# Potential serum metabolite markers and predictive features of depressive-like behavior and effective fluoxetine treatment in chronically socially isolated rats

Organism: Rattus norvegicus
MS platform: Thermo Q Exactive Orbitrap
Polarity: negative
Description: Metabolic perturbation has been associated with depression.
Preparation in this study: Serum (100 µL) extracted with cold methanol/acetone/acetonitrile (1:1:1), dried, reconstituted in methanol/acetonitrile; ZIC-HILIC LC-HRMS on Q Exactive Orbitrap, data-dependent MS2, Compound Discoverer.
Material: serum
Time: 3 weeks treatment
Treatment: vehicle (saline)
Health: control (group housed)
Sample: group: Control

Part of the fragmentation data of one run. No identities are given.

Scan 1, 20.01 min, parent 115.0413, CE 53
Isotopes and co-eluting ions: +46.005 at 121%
strong (>30%): 81.518 79.316 84.365 62.324 54.144

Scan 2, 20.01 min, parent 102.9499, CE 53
strong (>30%): 59.014 73.030 78.947 57.034 56.010

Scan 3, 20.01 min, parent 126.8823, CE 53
strong (>30%): 82.946
medium (5-30%): 99.942 126.883 55.957

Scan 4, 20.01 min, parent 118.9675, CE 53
strong (>30%): 75.058 83.225 59.003 107.958 72.540 90.290 65.488 74.205

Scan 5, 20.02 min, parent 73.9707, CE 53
strong (>30%): 51.189

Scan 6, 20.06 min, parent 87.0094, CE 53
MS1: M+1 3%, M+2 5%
strong (>30%): 87.009
medium (5-30%): 61.835 53.260

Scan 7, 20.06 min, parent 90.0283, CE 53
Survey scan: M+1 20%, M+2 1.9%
strong (>30%): 90.029
medium (5-30%): 79.524
weak (<5%): 70.701

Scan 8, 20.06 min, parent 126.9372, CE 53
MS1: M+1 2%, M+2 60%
strong (>30%): 82.946
medium (5-30%): 121.965 52.926

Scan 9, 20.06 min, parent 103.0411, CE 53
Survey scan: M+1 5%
strong (>30%): 59.014 103.041 57.035 73.030 87.926
medium (5-30%): 97.972 61.944 60.053

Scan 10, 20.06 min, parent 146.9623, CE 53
strong (>30%): 61.988
medium (5-30%): 118.968 90.972 87.926
weak (<5%): 89.025 84.869

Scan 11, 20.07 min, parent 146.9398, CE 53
strong (>30%): 61.988 118.968
medium (5-30%): 90.972 102.950 87.926 124.971
weak (<5%): 92.124 66.050 52.917

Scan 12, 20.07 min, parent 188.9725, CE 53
strong (>30%): 59.013 82.351 93.815 72.286 85.358 75.511 63.052

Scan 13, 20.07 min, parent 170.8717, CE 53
strong (>30%): 126.883 162.101 88.094 99.019 51.023

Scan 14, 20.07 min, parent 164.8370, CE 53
strong (>30%): 145.183 63.638 88.653 77.306 57.202 59.061

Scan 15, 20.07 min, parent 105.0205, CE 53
strong (>30%): 91.974 59.588 54.398 66.550 55.067 51.777

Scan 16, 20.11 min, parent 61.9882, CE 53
strong (>30%): 61.988

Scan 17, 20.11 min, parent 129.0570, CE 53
strong (>30%): 84.944 121.215 58.173 62.298 63.396 59.607 65.748 50.706

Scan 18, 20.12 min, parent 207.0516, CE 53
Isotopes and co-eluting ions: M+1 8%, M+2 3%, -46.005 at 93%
strong (>30%): 110.309 67.245 56.785 162.984 50.158 135.940 60.432

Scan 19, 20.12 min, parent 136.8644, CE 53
strong (>30%): 136.864 93.036
medium (5-30%): 73.918

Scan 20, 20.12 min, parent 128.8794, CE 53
strong (>30%): 84.944 91.973 128.880 101.037

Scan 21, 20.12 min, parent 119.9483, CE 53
strong (>30%): 61.988
medium (5-30%): 94.306 106.331 103.985 64.748 51.471 54.125

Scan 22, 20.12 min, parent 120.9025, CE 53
strong (>30%): 67.992 65.006 69.013 63.046

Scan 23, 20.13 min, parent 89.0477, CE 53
strong (>30%): 71.014 87.009

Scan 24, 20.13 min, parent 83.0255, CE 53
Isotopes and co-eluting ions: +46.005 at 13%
strong (>30%): 83.026 56.369 76.753 70.192 65.039 61.528

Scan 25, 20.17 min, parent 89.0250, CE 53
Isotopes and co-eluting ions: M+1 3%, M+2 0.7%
strong (>30%): 89.025
weak (<5%): 71.014 87.009

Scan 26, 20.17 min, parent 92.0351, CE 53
strong (>30%): 92.035
weak (<5%): 77.090 79.880 62.050

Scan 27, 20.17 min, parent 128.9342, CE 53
strong (>30%): 84.944
medium (5-30%): 77.207 75.027 56.886

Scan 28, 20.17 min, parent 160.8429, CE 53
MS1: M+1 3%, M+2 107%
strong (>30%): 160.843
medium (5-30%): 73.030 123.898 67.004 109.888

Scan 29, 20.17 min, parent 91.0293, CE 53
strong (>30%): 91.029 50.450 78.509 65.878 51.475 73.392 58.575 65.838 53.673 51.746

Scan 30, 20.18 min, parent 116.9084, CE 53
strong (>30%): 99.927 71.050 101.926 60.917 81.960
medium (5-30%): 73.030
